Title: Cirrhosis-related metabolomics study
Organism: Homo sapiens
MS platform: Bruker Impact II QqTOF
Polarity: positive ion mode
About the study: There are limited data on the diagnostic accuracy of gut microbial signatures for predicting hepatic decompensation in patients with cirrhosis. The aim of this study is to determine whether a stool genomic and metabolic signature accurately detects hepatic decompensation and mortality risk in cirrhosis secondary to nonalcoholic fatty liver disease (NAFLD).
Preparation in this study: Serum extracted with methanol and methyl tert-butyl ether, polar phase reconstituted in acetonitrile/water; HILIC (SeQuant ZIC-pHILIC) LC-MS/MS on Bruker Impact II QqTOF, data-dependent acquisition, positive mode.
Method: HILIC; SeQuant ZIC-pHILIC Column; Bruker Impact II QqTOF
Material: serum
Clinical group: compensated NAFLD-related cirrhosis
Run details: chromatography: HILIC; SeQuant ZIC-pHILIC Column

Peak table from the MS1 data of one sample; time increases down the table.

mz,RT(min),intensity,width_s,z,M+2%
217.113,4.36,2.3e3,36,-,-
454.300,4.36,2.3e3,68,-,-
762.943,4.36,2.3e3,21,-,-
779.962,4.36,2.1e3,39,-,-
745.529,4.36,2.1e3,74,-,-
754.534,4.36,2.0e3,44,-,-
745.331,4.36,2.0e3,59,-,-
786.159,4.36,2.0e3,51,-,-
748.332,4.36,1.9e3,59,-,-
812.578,4.36,1.8e3,32,-,-
768.747,4.36,1.8e3,68,-,-
800.771,4.36,1.7e3,56,-,-
809.376,4.36,1.7e3,54,-,-
437.156,4.36,1.7e3,38,-,-
739.330,4.36,1.7e3,92,-,-
760.139,4.36,1.7e3,74,-,-
788.961,4.36,1.6e3,59,-,-
763.142,4.36,1.6e3,33,-,-
827.385,4.36,1.6e3,56,-,-
721.916,4.36,1.6e3,39,-,-
733.923,4.36,1.6e3,56,-,-
759.742,4.36,1.6e3,68,-,-
812.378,4.36,1.6e3,121,-,-
768.946,4.36,1.5e3,77,-,-
841.594,4.36,1.5e3,65,-,-
724.513,4.36,1.5e3,80,-,-
844.602,4.36,1.5e3,44,-,-
798.562,4.36,1.4e3,30,-,-
832.990,4.36,1.4e3,71,-,-
899.643,4.36,1.4e3,12,-,-
719.315,4.36,1.4e3,65,-,-
829.585,4.36,1.4e3,80,-,-
721.715,4.36,1.4e3,47,-,-
882.626,4.36,1.4e3,48,-,-
862.609,4.36,1.4e3,30,-,-
742.728,4.36,1.4e3,68,-,-
753.739,4.36,1.3e3,83,-,-
830.386,4.36,1.3e3,38,-,-
861.590,4.36,1.3e3,15,-,-
774.151,4.36,1.3e3,48,-,-
824.383,4.36,1.3e3,65,-,-
713.110,4.36,1.3e3,95,-,-
766.343,4.36,1.2e3,56,-,-
832.790,4.36,1.2e3,124,-,-
733.324,4.36,1.2e3,59,-,-
692.494,4.36,1.2e3,86,-,-
784.559,4.36,1.2e3,32,-,-
739.129,4.36,1.1e3,92,-,-
747.734,4.36,1.1e3,54,-,-
908.576,4.36,1.1e3,12,-,-
829.791,4.36,1.1e3,68,-,-
689.894,4.36,1.0e3,45,-,-
838.396,4.36,1.0e3,35,-,-
155.111,4.36,1.0e3,23,-,-
663.467,4.36,9.5e2,62,-,-
698.490,4.36,9.4e2,24,-,-
864.811,4.36,9.0e2,27,-,-
709.008,4.36,8.8e2,38,-,-
696.490,4.36,8.6e2,18,-,-
782.574,4.41,2.7e3,15,-,-
435.258,4.41,2.6e3,77,-,-
437.272,4.41,2.5e3,74,-,-
452.284,4.41,2.4e3,77,-,-
125.100,4.41,2.3e3,41,-,-
771.547,4.41,2.3e3,62,-,-
758.579,4.41,2.2e3,24,-,-
780.553,4.41,2.1e3,68,-,-
774.549,4.41,2.1e3,71,-,-
762.744,4.41,2.0e3,65,-,-
777.355,4.41,1.9e3,59,-,-
742.527,4.41,1.9e3,74,-,-
757.138,4.41,1.8e3,62,-,-
765.944,4.41,1.8e3,62,-,-
742.331,4.41,1.8e3,65,-,-
785.959,4.41,1.7e3,62,-,-
751.335,4.41,1.7e3,68,-,-
724.917,4.41,1.7e3,57,-,-
736.331,4.41,1.7e3,30,-,-
756.940,4.41,1.6e3,65,-,-
789.159,4.41,1.6e3,65,-,-
748.132,4.41,1.6e3,24,-,-
713.505,4.41,1.6e3,38,-,-
786.359,4.41,1.6e3,68,-,-
680.488,4.41,1.6e3,98,-,-
753.938,4.41,1.6e3,48,-,-
800.967,4.41,1.6e3,62,-,-
730.723,4.41,1.6e3,77,-,-
771.350,4.41,1.6e3,56,-,-
756.539,4.41,1.5e3,121,-,-
744.932,4.41,1.5e3,77,1,-
419.262,4.41,1.4e3,59,-,-
722.314,4.41,1.4e3,68,-,-
731.118,4.41,1.4e3,83,-,-
745.729,4.41,1.4e3,53,-,-
742.128,4.41,1.3e3,74,-,-
734.119,4.41,1.3e3,21,-,-
804.168,4.41,1.3e3,121,-,-
731.321,4.41,1.2e3,71,-,-
722.512,4.41,1.2e3,103,-,-
696.997,4.41,1.2e3,62,3,-
725.315,4.41,1.2e3,30,-,-
742.931,4.41,1.2e3,38,-,-
772.148,4.41,1.1e3,56,-,-
841.800,4.41,1.1e3,38,-,-
665.473,4.41,1.1e3,36,-,-
731.019,4.41,1.1e3,59,-,-
847.404,4.41,1.1e3,80,-,-
701.895,4.41,1.1e3,18,-,-
748.930,4.41,1.1e3,15,-,-
754.735,4.41,1.0e3,30,-,-
707.701,4.41,1.0e3,27,-,-
748.197,4.41,9.9e2,30,-,-
843.600,4.41,9.8e2,18,-,-
856.609,4.41,9.6e2,41,-,-
879.871,4.41,9.5e2,92,-,-
890.877,4.41,9.4e2,59,-,-
506.368,4.46,2.0e3,15,-,-
797.964,4.46,1.8e3,65,-,-
710.507,4.46,1.8e3,35,1,-
786.557,4.46,1.8e3,86,-,-
716.508,4.46,1.8e3,68,-,-
750.930,4.46,1.7e3,21,-,-
774.755,4.46,1.6e3,62,-,-
727.918,4.46,1.6e3,57,-,-
687.491,4.46,1.6e3,139,-,-
572.377,4.46,1.6e3,15,-,-
801.168,4.46,1.6e3,68,-,-
736.723,4.46,1.5e3,68,-,-
794.765,4.46,1.5e3,59,-,-
766.145,4.46,1.5e3,100,-,-
803.969,4.46,1.4e3,118,-,-
756.740,4.46,1.4e3,57,-,-
769.146,4.46,1.4e3,89,-,-
757.338,4.46,1.4e3,71,-,-
774.950,4.46,1.3e3,91,-,-
797.773,4.46,1.2e3,21,-,-
728.692,4.46,1.2e3,33,-,-
712.004,4.46,1.1e3,24,-,-
736.926,4.46,1.1e3,95,-,-
771.151,4.46,1.1e3,32,-,-
721.352,4.46,1.0e3,21,-,-
814.981,4.46,1.0e3,59,-,-
677.820,4.46,1.0e3,30,-,-
684.486,4.46,9.8e2,30,-,-
730.321,4.46,9.6e2,42,-,-
740.126,4.46,9.1e2,44,-,-
675.150,4.46,9.0e2,35,-,-
701.690,4.46,8.6e2,30,-,-
548.377,4.51,2.2e3,21,-,-
151.101,4.51,1.9e3,24,-,-
136.043,4.51,1.5e3,27,-,-
358.214,4.51,1.4e3,18,-,-
980.611,4.51,1.1e3,35,-,-
723.847,4.51,1.0e3,41,-,-
726.185,4.51,9.2e2,41,-,-
267.150,4.56,1.8e3,24,-,-
508.349,4.56,1.4e3,26,-,-
771.948,4.56,1.3e3,65,-,-
975.688,4.56,1.2e3,23,-,-
417.247,4.56,1.2e3,53,-,-
682.489,4.56,9.9e2,29,-,-
978.597,4.56,8.0e2,32,-,-
933.614,4.61,1.4e3,50,-,-
739.736,4.61,8.1e2,15,-,-
907.600,4.66,1.7e3,41,-,-
116.074,4.66,1.6e3,47,-,-
955.597,4.66,1.4e3,50,1,-
202.058,4.66,1.4e3,33,-,-
734.321,4.66,1.0e3,20,-,-
989.670,4.70,1.1e3,32,1,-
769.544,4.70,6.9e2,26,-,-
438.277,4.70,6.3e2,23,-,-
699.996,4.70,5.3e2,23,-,-
930.595,4.75,2.7e3,50,1,-
314.188,4.75,1.3e3,23,-,-
122.100,4.75,1.2e3,50,-,-
739.927,4.75,7.9e2,20,-,-
97.104,4.75,7.8e2,26,-,-
653.467,4.75,6.4e2,26,-,-
123.059,4.80,2.6e3,32,-,-
220.123,4.80,2.6e3,20,-,-
149.064,4.80,1.0e3,12,-,-
154.073,4.80,7.9e2,35,-,-
954.594,4.85,2.5e3,53,-,-
642.161,4.85,1.9e3,44,1,69
509.389,4.85,1.2e3,41,-,-
585.270,4.85,1.2e3,50,-,-
908.602,4.85,8.3e2,23,-,-
482.367,4.90,1.7e3,44,-,-
193.112,4.90,1.3e3,15,-,-
334.174,4.90,1.0e3,29,-,-
694.663,4.90,7.0e2,17,-,-
750.939,4.90,6.7e2,23,-,-
583.334,4.95,1.6e3,62,1,-
191.169,4.95,1.4e3,118,-,-
547.312,4.95,1.1e3,15,-,-
752.871,4.95,9.1e2,32,-,-
743.033,4.95,7.1e2,18,-,-
601.344,5.00,2.5e3,62,-,-
724.017,5.00,1.1e3,41,-,-
765.735,5.00,1.1e3,15,-,-
160.101,5.05,1.6e3,26,-,-
271.171,5.05,1.3e3,23,-,-
737.124,5.05,7.9e2,15,-,-
253.133,5.09,2.5e3,18,-,-
802.506,5.09,1.5e3,18,-,-
429.287,5.09,9.4e2,47,-,-
137.100,5.14,1.9e3,26,-,-
270.162,5.14,1.3e3,12,-,-
728.518,5.14,1.2e3,41,-,-
753.037,5.19,1.2e3,38,-,-
695.156,5.19,1.1e3,41,-,-
791.562,5.19,1.0e3,23,-,-
882.821,5.19,9.1e2,23,-,-
719.181,5.19,8.9e2,32,-,-
766.542,5.19,8.6e2,23,-,-
836.189,5.24,1.9e3,32,-,-
683.266,5.24,1.9e3,24,-,-
546.263,5.24,1.6e3,15,-,-
541.118,5.24,1.2e3,26,-,-
711.675,5.24,1.2e3,50,-,-
692.326,5.24,1.2e3,41,-,-
738.859,5.24,1.2e3,47,-,-
748.201,5.24,1.1e3,38,-,-
847.801,5.24,1.1e3,47,-,-
807.373,5.24,9.2e2,23,-,-
687.654,5.24,9.2e2,21,-,-
191.133,5.29,2.7e3,27,-,-
180.071,5.29,2.6e3,12,-,-
105.037,5.29,2.5e3,12,-,-
257.155,5.29,2.1e3,18,-,-
743.527,5.29,1.8e3,53,-,-
709.502,5.29,1.7e3,35,-,-
842.196,5.29,1.6e3,24,-,-
767.879,5.29,1.5e3,26,3,-
783.359,5.29,1.5e3,71,-,-
827.385,5.29,1.5e3,30,-,-
716.845,5.29,1.4e3,74,-,-
719.343,5.29,1.4e3,27,-,-
830.183,5.29,1.4e3,50,-,-
771.744,5.29,1.4e3,35,-,-
745.717,5.29,1.3e3,21,-,-
733.692,5.29,1.3e3,35,-,-
731.517,5.34,2.2e3,50,-,-
794.564,5.34,1.7e3,30,-,-
860.577,5.34,1.6e3,15,-,-
760.707,5.34,1.6e3,32,-,-
728.851,5.34,1.4e3,74,-,-
778.046,5.34,1.4e3,27,-,-
414.307,5.34,1.4e3,21,-,-
772.716,5.34,1.4e3,32,-,-
859.207,5.34,1.4e3,35,-,-
609.335,5.34,1.3e3,15,-,-
699.499,5.34,1.3e3,104,3,-
970.684,5.34,1.2e3,24,-,-
731.687,5.34,1.2e3,41,-,-
789.757,5.34,1.1e3,41,-,-
770.212,5.34,1.1e3,27,-,-
723.849,5.34,1.1e3,32,3,-
883.624,5.34,9.9e2,24,-,-
702.167,5.34,9.7e2,82,3,-
784.890,5.34,9.0e2,21,3,-
971.678,5.39,2.7e3,27,1,-
760.538,5.39,2.3e3,27,2,-
721.514,5.39,2.0e3,35,-,-
821.384,5.39,1.8e3,27,-,-
812.971,5.39,1.8e3,27,-,-
726.680,5.39,1.7e3,27,-,-
833.186,5.39,1.7e3,41,-,-
743.362,5.39,1.7e3,24,3,-
724.012,5.39,1.6e3,30,3,-
741.191,5.39,1.6e3,35,3,-
806.772,5.39,1.6e3,35,-,-
876.619,5.39,1.6e3,27,-,-
809.771,5.39,1.5e3,35,-,-
750.537,5.39,1.5e3,38,3,-
738.691,5.39,1.5e3,27,3,-
721.680,5.39,1.4e3,32,-,-
697.495,5.39,1.4e3,77,-,-
741.026,5.39,1.4e3,79,3,-
917.644,5.39,1.4e3,32,-,-
772.549,5.39,1.4e3,24,3,-
853.407,5.39,1.3e3,30,-,-
777.885,5.39,1.3e3,47,-,-
810.174,5.39,1.3e3,35,-,-
767.710,5.39,1.3e3,18,3,-
777.949,5.39,1.3e3,94,-,-
794.729,5.39,1.2e3,35,-,-
877.214,5.39,1.2e3,27,-,-
929.651,5.39,1.2e3,18,-,-
781.550,5.39,1.1e3,27,-,-
897.231,5.39,1.1e3,24,-,-
704.336,5.39,1.1e3,27,2,-
765.872,5.39,1.1e3,24,-,-
726.183,5.39,1.0e3,24,3,-
885.432,5.39,1.0e3,24,-,-
891.827,5.39,9.8e2,27,-,-
714.669,5.39,9.7e2,32,-,-
711.840,5.39,9.6e2,74,-,-
818.578,5.44,2.5e3,27,-,-
319.136,5.44,2.4e3,18,-,-
850.599,5.44,2.0e3,32,-,-
894.629,5.44,1.9e3,32,-,-
796.458,5.44,1.9e3,24,-,-
750.702,5.44,1.8e3,38,2,-
798.164,5.44,1.7e3,53,-,-
754.533,5.44,1.7e3,47,-,-
748.366,5.44,1.6e3,38,-,-
865.411,5.44,1.6e3,27,-,-
746.196,5.44,1.5e3,35,3,-
795.363,5.44,1.5e3,35,-,-
712.002,5.44,1.5e3,35,-,-
850.801,5.44,1.5e3,47,-,-
797.391,5.44,1.4e3,18,-,-
795.165,5.44,1.4e3,47,-,-
734.019,5.44,1.4e3,44,2,-
750.531,5.44,1.4e3,24,3,-
807.066,5.44,1.4e3,21,-,-
775.048,5.44,1.4e3,30,3,-
839.391,5.44,1.4e3,47,-,-
868.606,5.44,1.4e3,32,-,-
894.436,5.44,1.3e3,24,-,-
719.015,5.44,1.3e3,35,-,-
848.194,5.44,1.3e3,18,-,-
813.164,5.44,1.3e3,21,-,-
906.237,5.44,1.3e3,18,-,-
763.041,5.44,1.3e3,30,-,-
814.469,5.44,1.3e3,12,-,-
856.810,5.44,1.3e3,24,-,-
302.110,5.44,1.3e3,12,-,-
903.041,5.44,1.3e3,18,-,-
880.217,5.44,1.2e3,21,-,-
903.434,5.44,1.2e3,21,-,-
888.822,5.44,1.2e3,21,-,-
829.586,5.44,1.2e3,41,-,-
938.655,5.44,1.2e3,15,-,-
859.406,5.44,1.2e3,38,-,-
815.974,5.44,1.2e3,53,-,-
758.034,5.44,1.2e3,44,3,-
906.436,5.44,1.2e3,21,-,-
857.004,5.44,1.2e3,27,-,-
833.781,5.44,1.2e3,18,-,-
897.431,5.44,1.2e3,27,-,-
845.195,5.44,1.1e3,21,-,-
809.377,5.44,1.1e3,50,-,-
791.893,5.44,1.1e3,32,3,-
787.389,5.44,1.1e3,44,3,-
819.075,5.44,1.1e3,27,-,-
818.975,5.44,1.1e3,12,-,-
814.076,5.44,1.0e3,27,-,-
689.991,5.44,1.0e3,85,-,-
797.759,5.44,1.0e3,18,-,-
714.344,5.44,1.0e3,44,-,-
908.845,5.44,9.2e2,24,-,-
821.578,5.49,2.5e3,30,1,-
865.604,5.49,2.5e3,32,-,-
765.543,5.49,2.4e3,35,1,56
784.591,5.49,2.4e3,24,-,-
862.606,5.49,2.2e3,32,-,-
800.568,5.49,2.2e3,32,1,73
826.583,5.49,2.1e3,24,-,-
824.582,5.49,2.1e3,35,-,-
765.377,5.49,2.1e3,27,3,-
789.558,5.49,2.1e3,50,2,-
804.568,5.49,2.1e3,38,-,-
798.568,5.49,2.0e3,27,-,-
853.599,5.49,2.0e3,18,-,-
891.629,5.49,1.9e3,27,-,-
838.593,5.49,1.9e3,35,1,-
827.585,5.49,1.8e3,32,-,-
719.503,5.49,1.8e3,38,-,-
838.993,5.49,1.8e3,24,-,-
847.601,5.49,1.8e3,47,-,-
812.572,5.49,1.8e3,21,-,-
841.593,5.49,1.8e3,32,1,80
763.206,5.49,1.8e3,32,-,-
824.379,5.49,1.8e3,32,-,-
738.523,5.49,1.8e3,35,2,-
753.533,5.49,1.8e3,32,-,-
836.584,5.49,1.8e3,30,-,-
856.601,5.49,1.7e3,36,-,-
789.730,5.49,1.7e3,15,3,-
830.584,5.49,1.7e3,32,-,-
856.408,5.49,1.7e3,35,-,-
815.577,5.49,1.7e3,62,-,-
760.374,5.49,1.7e3,15,2,-
853.801,5.49,1.7e3,32,-,-
755.534,5.49,1.7e3,35,3,-
880.020,5.49,1.7e3,18,-,-
770.542,5.49,1.6e3,44,-,-
827.183,5.49,1.6e3,35,-,-
751.027,5.49,1.6e3,24,-,-
865.211,5.49,1.6e3,21,-,-
794.966,5.49,1.6e3,27,-,-
838.791,5.49,1.6e3,30,-,-
844.595,5.49,1.6e3,35,-,-
829.988,5.49,1.6e3,35,-,-
885.622,5.49,1.6e3,18,-,-
809.970,5.49,1.6e3,32,-,-
743.856,5.49,1.6e3,21,-,-
